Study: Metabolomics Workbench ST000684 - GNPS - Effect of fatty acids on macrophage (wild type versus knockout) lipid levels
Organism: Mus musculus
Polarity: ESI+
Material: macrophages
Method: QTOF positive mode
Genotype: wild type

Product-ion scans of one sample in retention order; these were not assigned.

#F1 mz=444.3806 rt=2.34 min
59.0619 239
185.1180 58
391.3252 48
399.2525 62
403.2198 41
409.3269 187
412.3411 42
427.3407 57
427.3595 60
444.3788 999

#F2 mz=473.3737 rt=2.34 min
59.0637 66
295.1830 23
295.2047 24
353.2146 33
395.3127 55
397.3118 40
413.2701 42
413.3247 155
415.3226 276
473.3685 999

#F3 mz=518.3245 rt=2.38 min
159.0643 541
227.1268 60
265.2477 76
278.0763 72
313.2736 96
381.3000 999
441.3230 384
483.3662 221
501.3463 178
518.3261 305

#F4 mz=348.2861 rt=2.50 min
57.0725 29
71.0877 23
83.0866 24
95.0857 27
239.2367 191
257.2487 44
313.2721 954
331.0076 37
331.2841 429
348.2865 999

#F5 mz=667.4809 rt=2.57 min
133.0855 37
337.2914 168
389.2998 32
482.3980 23
551.4998 17
552.5073 653
631.4421 28
658.9692 73
659.4671 21
667.4789 999

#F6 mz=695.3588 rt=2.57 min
59.0623 44
510.3781 8
510.4095 8
579.5200 10
580.5381 333
591.2007 12
677.4041 8
693.1305 22
695.3644 999

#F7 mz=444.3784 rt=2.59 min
59.0620 999
185.1188 213
311.2938 848
363.2914 117
395.2886 156
395.3313 173
399.3243 147
409.3385 124
427.3449 592
427.3820 150

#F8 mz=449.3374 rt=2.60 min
59.0624 263
102.1301 19
307.2462 20
322.2517 20
376.3161 25
404.3110 26
414.3039 52
431.4011 26
432.3233 115
449.3378 999

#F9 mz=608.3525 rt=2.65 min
149.0243 59
184.0712 120
205.0857 69
279.1570 44
313.1430 252
330.1674 41
341.3064 129
449.3606 82
467.3410 999
590.3588 38

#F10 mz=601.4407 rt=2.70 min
89.0585 24
133.0849 49
177.1092 34
221.1369 19
313.3062 14
357.3359 14
416.2579 26
592.9263 138
593.4251 50
601.4421 999

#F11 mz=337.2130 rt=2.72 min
59.0623 999
254.1495 23
279.0905 27
337.2135 547

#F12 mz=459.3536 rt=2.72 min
59.0638 150
301.1454 257
376.2724 30
399.3352 23
418.2816 56
424.3841 24
441.3683 25
442.3251 49
442.3429 33
459.3557 999

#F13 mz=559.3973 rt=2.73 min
59.0624 110
281.1680 52
321.2070 19
379.2722 30
412.3203 74
463.3177 22
499.3316 46
524.3757 24
524.4388 18
559.4023 999

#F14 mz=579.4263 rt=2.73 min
133.0862 21
301.1412 999
570.9156 70
579.4269 344

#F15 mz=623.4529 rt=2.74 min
184.0721 381
185.0745 83
328.0783 33
423.4339 40
481.3476 44
481.3640 99
482.3575 999
605.3635 34
614.9567 33
615.4428 34

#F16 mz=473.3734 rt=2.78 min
59.0623 999
88.1127 412
184.0776 97
195.0602 116
396.2916 169
413.2718 281
430.2971 123
438.3833 99
456.3509 127
456.3843 287

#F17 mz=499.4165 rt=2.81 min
59.0631 559
101.1071 86
253.1395 362
256.2660 637
379.2380 221
439.2878 119
439.3048 596
439.3233 834
482.3404 375
482.3931 999

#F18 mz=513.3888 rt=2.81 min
89.0598 71
133.0843 72
327.1997 78
328.2050 138
495.3452 59
496.3671 79
496.3966 87
504.8732 425
505.3882 60
513.3864 999

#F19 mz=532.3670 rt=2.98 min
59.0620 57
264.0636 21
341.3057 32
472.2655 14
483.3752 14
497.3879 55
514.3219 19
515.2695 15
515.4077 29
532.3652 999

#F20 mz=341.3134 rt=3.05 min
59.0620 999
91.0583 247
165.0693 212
183.1124 223
228.0948 178
281.1492 158
296.3045 243
301.1392 899
323.2620 381
324.3007 212

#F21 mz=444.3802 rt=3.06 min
59.0626 265
309.2030 38
310.2141 95
317.2895 29
363.3034 38
377.3377 26
399.2538 24
427.3442 30
427.3851 38
444.3779 999

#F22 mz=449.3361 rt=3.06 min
59.0617 440
184.0723 21
283.1394 10
367.2803 153
376.2521 12
389.2575 73
389.2854 12
413.3185 12
431.4119 13
449.3376 999

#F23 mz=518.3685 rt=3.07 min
159.0638 486
265.2435 27
381.3011 999
399.2745 39
441.3209 385
483.3713 102
501.3211 52
501.3496 87
501.3771 22
518.3741 748

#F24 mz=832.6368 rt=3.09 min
184.0715 89
464.3458 16
655.4884 27
673.5041 25
796.5190 46
814.4758 25
814.5515 179
815.6129 63
815.6330 17
832.6296 999

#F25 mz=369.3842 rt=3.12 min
324.3261 804
369.3844 999

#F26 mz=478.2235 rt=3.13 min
88.0221 36
88.1127 504
116.0523 178
167.9905 41
373.2781 37
425.3635 34
437.3080 42
443.3318 67
461.2743 39
478.2282 999

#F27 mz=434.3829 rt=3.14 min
149.0822 39
167.0899 80
351.1809 41
353.3146 50
368.2794 42
374.2492 56
381.3190 92
399.3249 302
417.2959 87
417.3587 999

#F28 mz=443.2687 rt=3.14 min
123.1155 35
256.2625 80
309.2090 414
322.3202 44
323.2255 999
324.2210 23
383.2491 207
383.2795 61
425.3774 270
443.2685 556

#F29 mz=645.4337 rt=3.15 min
301.1411 999
367.2844 171
453.3642 22
610.4368 24
645.4330 250

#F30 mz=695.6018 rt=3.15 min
350.3049 28
351.3080 999
580.5375 100
695.6021 428

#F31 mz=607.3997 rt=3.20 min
301.1399 421
323.2256 676
329.2429 273
341.2365 14
461.3190 14
607.3909 999

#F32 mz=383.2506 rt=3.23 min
301.1399 127
323.2260 999
324.2298 31
365.3195 31
383.2523 253

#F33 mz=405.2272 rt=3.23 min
59.0617 25
139.0966 21
323.2265 999
341.2463 28
345.2127 136
364.2571 85
387.3428 71
388.3212 24
405.2294 983

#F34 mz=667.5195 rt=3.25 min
301.1408 22
309.2081 133
323.2255 415
323.3098 47
351.3131 32
383.2456 38
552.5091 356
607.4965 433
650.4576 44
667.5179 999

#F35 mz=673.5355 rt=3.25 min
227.1275 91
329.2427 999
367.2831 167
389.2559 78
399.2403 151
400.2414 116
468.3694 67
484.3670 67
613.5013 452
638.4753 196

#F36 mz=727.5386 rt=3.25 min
309.2101 120
323.2249 239
383.2508 73
443.2624 100
443.2790 86
449.3574 21
607.4974 649
667.5192 999
689.4997 22
710.5103 37

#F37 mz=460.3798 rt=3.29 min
313.2748 91
379.3253 41
393.3346 61
400.2630 48
411.3426 48
419.2933 69
425.3259 179
425.3525 139
443.3607 80
460.3747 999

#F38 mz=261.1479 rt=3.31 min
98.9756 999
99.9796 214
140.0026 161
141.0017 139
159.0002 163
159.0310 238
160.0000 176
160.0356 213
201.0623 154
244.1266 186

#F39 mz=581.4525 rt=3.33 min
59.0635 137
184.0804 22
301.1430 166
302.1451 160
303.1494 165
437.2553 27
440.3745 16
563.3747 29
563.4138 33
581.4478 999

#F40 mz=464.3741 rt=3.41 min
74.0978 263
171.1371 50
223.0642 29
423.3256 229
428.3691 32
429.0853 40
429.3054 51
446.3581 32
446.3798 35
464.3775 999

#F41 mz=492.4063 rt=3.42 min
101.1093 47
102.1056 34
102.1276 999
149.0282 27
251.0456 76
307.1104 154
363.1728 290
419.2374 215
475.3016 439
492.4052 679

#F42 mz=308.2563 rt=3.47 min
67.0556 36
81.0709 35
95.0847 79
109.1049 95
238.2567 46
280.2642 999
291.1382 32
291.2586 64
291.2689 32
308.2586 409

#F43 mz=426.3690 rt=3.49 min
59.0620 412
121.1055 22
241.1514 30
373.3422 22
391.3137 33
391.3576 252
408.2552 27
409.3333 58
409.3631 225
426.3694 999

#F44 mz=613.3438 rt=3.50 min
59.0622 172
223.0902 31
271.1045 48
301.1451 209
335.1223 999
358.3584 33
413.2585 44
553.2466 33
578.4967 59
613.3468 814

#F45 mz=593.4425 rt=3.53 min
89.0592 34
133.0848 61
177.1107 36
221.1376 21
341.3397 18
458.7890 20
584.9293 185
585.4319 76
591.5555 21
593.4405 999

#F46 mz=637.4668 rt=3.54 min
133.0814 35
177.1127 45
413.2582 50
517.3165 49
577.3486 47
619.5103 33
628.9323 48
628.9680 117
629.4521 76
637.4661 999

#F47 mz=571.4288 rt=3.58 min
89.0596 40
133.0855 58
177.1102 44
221.1389 26
341.3408 22
413.2672 34
436.7697 21
562.9153 233
563.4172 65
571.4294 999

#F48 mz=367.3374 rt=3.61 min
88.1129 792
89.1161 270
133.1001 22
145.0996 58
147.1158 26
159.1182 54
241.1952 22
280.1002 22
322.3123 58
367.3357 999

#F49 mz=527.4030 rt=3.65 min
89.0599 59
133.0852 82
177.1121 55
221.1355 41
384.2322 49
392.7513 43
510.3839 41
518.8872 391
519.3892 28
527.4047 999

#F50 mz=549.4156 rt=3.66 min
89.0614 40
133.0872 55
177.1119 53
221.1372 26
317.1059 45
406.2473 22
489.2498 111
540.9017 289
541.4098 76
549.4164 999

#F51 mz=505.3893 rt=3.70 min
89.0590 57
133.0853 111
177.1109 67
362.2208 61
370.7333 37
470.3508 45
488.3595 36
496.8777 462
497.3775 86
505.3904 999

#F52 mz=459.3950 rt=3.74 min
59.0626 999
69.0476 367
88.1136 128
301.1401 628
399.2997 87
410.3271 84
424.3480 156
442.2622 108
442.3580 231
442.3812 123

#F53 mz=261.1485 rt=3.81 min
98.9760 999
99.9801 469
140.0026 314
141.0009 276
158.9936 314
159.0308 188
160.0013 168
160.0298 252
208.1748 144
220.0929 148

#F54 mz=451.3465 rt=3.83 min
59.0627 228
60.0646 51
60.0831 30
149.0233 27
301.1476 21
392.2804 19
419.3332 16
433.3824 21
434.3958 22
451.3483 999

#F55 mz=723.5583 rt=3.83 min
184.0732 46
256.2623 27
540.4958 102
664.4966 105
705.5256 5
723.5596 999

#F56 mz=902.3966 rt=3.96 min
649.2123 55
689.2437 63
767.2904 148
807.3223 121
882.5444 26
885.3690 999
886.3682 286
887.3174 184
887.7681 149
902.3954 126

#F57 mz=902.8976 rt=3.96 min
689.2444 31
690.2485 30
767.2920 72
768.2939 94
807.3238 49
808.3267 80
885.3691 649
886.3717 999
887.3723 49
902.9020 35

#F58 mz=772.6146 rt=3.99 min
133.0856 17
184.0733 42
364.2595 31
391.2462 19
613.4853 22
631.4926 22
736.4949 31
754.5096 83
755.5896 118
772.6142 999

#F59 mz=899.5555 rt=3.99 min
184.0725 64
509.3054 100
639.4965 240
881.5583 66
881.5878 132
885.3690 161
891.3871 999
892.3289 59
892.3887 381
899.5579 437

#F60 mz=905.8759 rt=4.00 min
769.3015 34
770.3041 55
810.3335 41
811.3398 33
885.3679 216
886.3754 363
887.3763 253
888.3818 579
889.3851 999
905.8779 214

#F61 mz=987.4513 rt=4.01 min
102.1280 69
768.2972 45
808.3224 32
885.3661 123
886.3734 999

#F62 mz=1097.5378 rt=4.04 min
391.2839 31
767.2887 45
807.3215 26
885.3678 999
886.3744 307
902.3970 241
902.8989 50
903.4039 46

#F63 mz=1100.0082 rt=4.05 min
767.2892 45
885.3696 926
886.3713 298
887.3806 46
902.4011 122
904.8697 110
905.3807 64
907.3508 999
908.3594 255
1099.9977 201

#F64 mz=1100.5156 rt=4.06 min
885.3678 922
886.3700 781
887.3730 155
902.3992 114
903.3934 71
905.3782 170
907.3500 999
908.3529 828
909.3552 105
1100.5106 275

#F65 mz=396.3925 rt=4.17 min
59.0627 830
88.1142 24
118.1230 30
284.1684 27
295.1971 83
338.3446 36
351.3397 28
364.3313 31
379.3627 59
396.3957 999

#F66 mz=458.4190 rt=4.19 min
88.1130 841
391.3576 101
398.2958 201
399.3281 80
409.3356 61
409.3677 54
423.3856 195
441.3280 85
441.3904 147
458.4183 999

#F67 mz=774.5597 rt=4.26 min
184.0719 171
756.5556 503
774.5630 999

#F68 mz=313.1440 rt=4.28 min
65.0428 29
91.0548 664
149.0222 999
183.1125 23
205.0851 273
222.1221 22
296.2053 29
313.1447 360

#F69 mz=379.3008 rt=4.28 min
101.1072 40
173.0962 353
196.9412 29
214.9447 30
232.0760 122
250.0841 100
278.1505 36
296.1716 42
361.2937 44
379.2990 999

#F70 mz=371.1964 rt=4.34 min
59.0638 710
83.0498 176
101.0587 138
111.0438 93
129.0523 711
147.0687 312
166.9473 130
241.1797 204
354.3504 189
371.1957 999

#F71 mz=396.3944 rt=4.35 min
59.0639 843
118.0836 79
118.1228 123
295.1972 96
354.3014 465
368.3659 124
378.3321 79
379.3259 95
379.3521 95
396.3990 999

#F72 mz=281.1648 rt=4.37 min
121.0275 36
123.0347 29
149.0223 561
150.0264 821
151.0281 999
205.0900 25
206.0875 84
207.0908 183
239.1555 34
281.1631 276

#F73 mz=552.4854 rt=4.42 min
89.0582 28
133.0889 31
177.1089 36
283.1713 26
476.2249 54
491.4356 26
494.2528 67
534.4909 71
535.4583 521
552.4790 999

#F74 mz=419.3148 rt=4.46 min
57.0716 42
71.0869 112
85.1026 80
127.1466 97
149.0222 598
167.0340 45
275.1625 135
293.1747 130
360.3242 42
419.3172 999

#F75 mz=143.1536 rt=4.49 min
59.0632 113
60.0462 8
84.0816 61
101.1085 100
102.0939 29
125.1077 15
143.1543 999

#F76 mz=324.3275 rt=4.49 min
86.0958 26
149.0226 198
205.0878 80
223.1040 40
279.1556 130
282.2856 17
289.1674 31
307.1865 17
307.2512 24
324.3243 999

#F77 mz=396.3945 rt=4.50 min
59.0624 999
88.1107 33
118.0869 31
219.1716 28
338.3325 65
361.3494 36
379.2782 28
379.3388 55
379.3551 64
396.3959 993

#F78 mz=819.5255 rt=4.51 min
184.0736 90
429.2359 74
636.4803 52
660.5209 33
759.4825 35
760.4650 41
760.4871 73
761.5253 29
801.5646 36
819.5367 999

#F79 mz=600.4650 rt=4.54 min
133.0879 48
327.1838 72
415.2560 172
425.3262 107
453.3585 170
565.4660 117
565.4819 112
583.4260 25
583.4562 125
600.4589 999

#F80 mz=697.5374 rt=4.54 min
59.0622 40
360.3242 40
512.2603 79
568.3419 52
623.3996 40
624.3765 172
680.4323 176
680.4626 283
680.5190 45
697.5321 999

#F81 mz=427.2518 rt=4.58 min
59.0623 24
149.0149 22
164.9869 151
179.0016 199
205.0179 26
247.0622 90
261.0862 43
329.1331 65
409.3647 40
427.2509 999

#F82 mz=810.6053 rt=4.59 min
184.0720 112
311.2568 999
385.2744 785
387.2899 55
625.5203 61
669.5400 35
757.4881 34
775.4850 142
792.5737 280
793.5027 412

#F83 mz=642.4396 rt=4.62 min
355.2300 311
369.2206 660
385.2979 580
453.3572 999
467.3685 644
487.3415 336
505.3516 987
589.4810 411
625.4017 712
625.4769 402

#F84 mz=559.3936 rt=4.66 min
59.0626 999
412.3095 577
476.2339 414
486.4587 418

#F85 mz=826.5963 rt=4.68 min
184.0720 106
361.2754 15
362.2770 13
385.2703 15
391.2850 26
419.3146 32
641.5127 15
667.5317 26
808.5783 179
826.5930 999

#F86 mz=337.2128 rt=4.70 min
59.0628 999
67.0552 21
81.0708 24
337.2120 440

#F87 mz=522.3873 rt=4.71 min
132.1381 23
350.3759 261
368.3929 130
448.3555 27
479.3376 31
487.3788 46
504.3801 114
504.3984 39
520.7272 56
522.3945 999

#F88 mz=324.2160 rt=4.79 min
86.0956 56
149.0239 654
205.0849 104
223.1122 49
279.0895 74
279.1561 329
282.1839 60
289.1674 56
289.1924 80
324.2166 999

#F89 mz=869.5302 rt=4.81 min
184.0714 18
385.2745 310
387.2914 470
388.2876 16
508.2499 19
697.5194 21
851.5247 79
851.5627 20
852.5610 24
869.5331 999

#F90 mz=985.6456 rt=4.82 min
927.5858 999

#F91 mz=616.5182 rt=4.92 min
59.0625 30
149.0224 19
279.1578 19
425.3231 16
453.3723 26
469.3492 18
557.1631 15
581.3962 28
581.4220 19
616.5203 999

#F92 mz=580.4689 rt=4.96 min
59.0625 26
104.1083 12
184.0716 15
301.1412 154
302.1460 163
563.4265 6
563.4578 6
580.4645 999

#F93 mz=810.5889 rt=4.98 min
184.0722 171
625.5179 33
651.5290 16
669.5422 20
752.5210 793
792.5897 363
810.5793 999

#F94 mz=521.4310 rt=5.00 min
59.0616 230
59.0708 56
123.1165 133
124.1182 74
447.4021 254
448.4101 999
503.4428 60
503.5061 359
504.3299 225
521.4286 934

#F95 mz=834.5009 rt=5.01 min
184.0733 152
648.5116 45
649.5094 130
651.4841 59
651.5137 56
774.5125 77
775.4993 110
776.5253 395
816.6012 218
834.4998 999

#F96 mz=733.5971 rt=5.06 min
59.0626 78
184.0726 305
548.4805 38
592.5115 25
675.5432 999

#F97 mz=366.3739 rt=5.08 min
88.1131 999
279.0932 21
284.2946 180
366.3722 574

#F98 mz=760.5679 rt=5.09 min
184.0723 230
575.5009 33
641.4178 21
700.4921 100
702.5068 999
760.5788 885

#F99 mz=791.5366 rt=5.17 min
184.0720 112
337.2747 93
338.2766 83
339.2898 79
340.2926 111
606.5502 39
650.5340 60
774.5165 34
774.5560 60
791.5476 999

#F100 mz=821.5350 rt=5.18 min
184.0742 26
339.2907 807
385.2739 473
649.5231 47
803.5262 101
804.5262 20
821.5419 999
